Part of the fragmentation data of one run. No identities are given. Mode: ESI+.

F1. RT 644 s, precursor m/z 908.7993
High, > 25 %: 651.5339, 623.5035
Mid, 5–25 %: 807.5812
Low, ≤ 5 %: 891.7872, 625.5161, 607.5571, 602.5174, 563.5355, 341.3062

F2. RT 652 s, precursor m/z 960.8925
High, > 25 %: 943.7946, 925.8026, 925.7646, 875.7927
Mid, 5–25 %: 960.9017, 875.7389, 677.5347, 673.5168
Low, ≤ 5 %: 943.8336, 675.5082, 133.1004

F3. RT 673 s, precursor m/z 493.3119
High, > 25 %: 493.3128, 102.1281
Mid, 5–25 %: 103.1311
Low, ≤ 5 %: 420.2369

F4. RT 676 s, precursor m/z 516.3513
High, > 25 %: 516.3560
Mid, 5–25 %: 471.3306, 359.2072
Low, ≤ 5 %: 401.2165, 102.1260, 88.1102

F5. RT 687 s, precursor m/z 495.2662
High, > 25 %: 413.2651
Mid, 5–25 %: 495.2637, 435.0175
Low, ≤ 5 %: 102.1287

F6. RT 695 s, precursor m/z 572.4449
High, > 25 %: 572.4491, 414.2696
Mid, 5–25 %: 102.1300

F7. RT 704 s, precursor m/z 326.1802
High, > 25 %: 309.2365, 265.9504, 196.9271, 88.1124
Mid, 5–25 %: 265.9652, 243.0832, 241.1023, 221.9235, 107.9668, 80.9492

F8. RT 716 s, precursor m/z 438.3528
High, > 25 %: 438.3571
Mid, 5–25 %: 102.1322, 100.1121, 88.1131

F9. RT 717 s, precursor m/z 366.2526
High, > 25 %: 366.2484, 279.0927, 88.1128
Mid, 5–25 %: 201.0429, 100.1134
Low, ≤ 5 %: 348.9754, 347.9584, 296.9103, 283.2138, 282.1830, 244.8895, 223.1064, 203.0553, 201.0523, 185.0364, 139.0241, 102.1293

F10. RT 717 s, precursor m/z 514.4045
High, > 25 %: 514.4120
Mid, 5–25 %: 100.1143, 88.1145
Low, ≤ 5 %: 497.3757, 429.2011, 415.2214, 329.1977, 116.1413

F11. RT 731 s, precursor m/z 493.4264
High, > 25 %: 102.1282
Mid, 5–25 %: 476.3052, 364.1758, 103.1313
Low, ≤ 5 %: 491.7484, 476.1229, 433.1098, 422.2170, 307.1091, 252.0439, 243.1170, 60.0829

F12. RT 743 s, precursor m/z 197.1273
High, > 25 %: 197.1274, 155.0832, 113.0359
Low, ≤ 5 %: 70.9550

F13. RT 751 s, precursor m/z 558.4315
High, > 25 %: 558.4341
Mid, 5–25 %: 541.4351, 541.3956, 523.4499, 462.9714, 413.2692, 88.1142
Low, ≤ 5 %: 523.8828, 498.2000, 498.1464

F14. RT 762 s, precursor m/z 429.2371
High, > 25 %: 429.2391
Low, ≤ 5 %: 271.1517, 88.1125

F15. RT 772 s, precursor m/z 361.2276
High, > 25 %: 300.8846, 282.8786, 278.9623, 240.9867, 164.0784, 163.0789
Mid, 5–25 %: 344.1479, 301.2100, 301.0410, 300.9321, 278.9447, 180.9764, 145.0453, 128.9528, 127.0376, 88.1141

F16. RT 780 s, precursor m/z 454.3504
High, > 25 %: 454.3471, 413.2663
Mid, 5–25 %: 263.0143, 88.1128

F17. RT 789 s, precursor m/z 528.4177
High, > 25 %: 528.4161
Mid, 5–25 %: 102.1265

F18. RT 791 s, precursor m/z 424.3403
High, > 25 %: 424.3369, 405.9215, 366.1083, 364.0065, 339.1488, 239.1483, 88.1147
Mid, 5–25 %: 407.3417

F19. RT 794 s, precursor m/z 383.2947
High, > 25 %: 322.9873, 301.2081, 271.1531
Mid, 5–25 %: 257.0054, 256.9613, 121.0640, 88.1121

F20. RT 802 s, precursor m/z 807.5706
High, > 25 %: 807.5701
Mid, 5–25 %: 744.4539, 184.0724
Low, ≤ 5 %: 722.4747, 185.0765

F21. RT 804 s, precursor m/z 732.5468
High, > 25 %: 732.5509
Mid, 5–25 %: 715.4979, 547.3322
Low, ≤ 5 %: 603.4034, 184.0720, 133.0990, 89.0632

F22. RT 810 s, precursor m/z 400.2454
High, > 25 %: 383.2784, 271.1543
Mid, 5–25 %: 339.9582, 88.1132
Low, ≤ 5 %: 165.0901, 121.0660

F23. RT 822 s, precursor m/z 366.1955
High, > 25 %: 366.2005, 279.0912, 88.1131
Mid, 5–25 %: 348.9746, 331.9633, 331.2616, 324.1948, 314.9247, 305.9982, 280.9105, 263.0251, 223.1017, 204.0545, 186.0442
Low, ≤ 5 %: 201.0460

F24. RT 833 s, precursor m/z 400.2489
High, > 25 %: 383.2805, 271.1538
Mid, 5–25 %: 400.2515, 165.0924, 88.1121
Low, ≤ 5 %: 339.9725, 256.9624, 209.1197, 121.0648

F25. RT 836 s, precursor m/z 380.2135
High, > 25 %: 380.2175, 319.8730, 279.0893, 259.9346, 102.1284
Mid, 5–25 %: 301.8766, 301.8615, 294.9568

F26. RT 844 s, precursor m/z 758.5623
High, > 25 %: 758.5676
Mid, 5–25 %: 184.0724

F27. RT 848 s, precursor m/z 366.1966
High, > 25 %: 366.1974, 279.0936, 88.1131

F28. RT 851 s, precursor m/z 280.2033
High, > 25 %: 280.2014, 220.0938, 220.0590, 160.0375, 159.9993, 159.0332, 158.9954, 150.0257, 99.9791, 98.9759
Mid, 5–25 %: 238.1535, 219.9682, 219.0920, 219.0486, 202.0475, 201.0459, 159.9097, 149.0212, 88.1114
Low, ≤ 5 %: 252.1667

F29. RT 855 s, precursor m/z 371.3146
High, > 25 %: 371.3104, 336.2227, 311.0066, 310.9481, 267.0078, 207.0013, 147.0689, 105.0354, 102.1309, 88.1123, 59.0634
Mid, 5–25 %: 286.0275, 266.9109, 251.9706, 251.0164, 209.9481, 208.9207, 165.0015, 129.0558, 105.0267

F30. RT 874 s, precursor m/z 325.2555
High, > 25 %: 325.2568, 264.9860, 88.1130
Mid, 5–25 %: 265.0069, 242.1802, 102.1240

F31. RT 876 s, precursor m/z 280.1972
High, > 25 %: 280.2005, 220.0936, 220.0588, 202.0506, 160.0367, 159.9993, 159.0330, 158.9966, 98.9764
Mid, 5–25 %: 238.1569, 219.0928, 219.0531, 160.0085, 150.0253, 149.0227, 99.9797, 88.1118
Low, ≤ 5 %: 219.9617, 159.9040

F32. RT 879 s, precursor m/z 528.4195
High, > 25 %: 528.4224
Mid, 5–25 %: 102.1302, 88.1153

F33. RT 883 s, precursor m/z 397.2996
High, > 25 %: 397.2970, 276.9536
Mid, 5–25 %: 337.0215, 336.9814, 336.9656, 336.9373, 336.9037, 258.9404, 216.9531, 216.9375, 155.0306, 128.9550, 88.1123
Low, ≤ 5 %: 173.0392

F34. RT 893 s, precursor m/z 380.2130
High, > 25 %: 380.2141, 301.8707, 279.0901, 102.1281
Mid, 5–25 %: 319.8704, 259.9521, 259.9393, 195.1261
Low, ≤ 5 %: 316.9130

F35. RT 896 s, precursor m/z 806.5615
High, > 25 %: 806.5662
Mid, 5–25 %: 743.4562, 721.4737, 184.0732
Low, ≤ 5 %: 415.2689, 413.2683

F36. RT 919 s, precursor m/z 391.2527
High, > 25 %: 149.0229
Mid, 5–25 %: 279.1600, 167.0331
Low, ≤ 5 %: 261.1483, 121.0297, 113.1334, 71.0883

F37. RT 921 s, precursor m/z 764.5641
High, > 25 %: 764.5703
Mid, 5–25 %: 579.5312, 102.1279
Low, ≤ 5 %: 623.5086, 623.4888, 413.2580

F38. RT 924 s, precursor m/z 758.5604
High, > 25 %: 758.5669
Mid, 5–25 %: 184.0722
Low, ≤ 5 %: 281.0515

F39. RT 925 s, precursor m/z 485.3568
High, > 25 %: 485.3568, 380.9962, 364.9894
Mid, 5–25 %: 441.0600, 424.9543, 381.0527, 365.1054, 346.9758, 320.9225, 102.1270, 59.0621
Low, ≤ 5 %: 425.1652, 321.1108, 132.1410, 88.1156

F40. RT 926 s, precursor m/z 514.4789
High, > 25 %: 415.2010, 413.2621, 88.1129
Mid, 5–25 %: 413.2910, 371.1687, 119.0832, 100.1107
Low, ≤ 5 %: 497.3798, 329.2117, 81.0733

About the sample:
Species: Rattus norvegicus
Treatment: rest (no exercise)
Material: isolated skeletal muscle mitochondria (gastrocnemius)
Method: positive mode
Strain: low capacity runner (LCR)
Data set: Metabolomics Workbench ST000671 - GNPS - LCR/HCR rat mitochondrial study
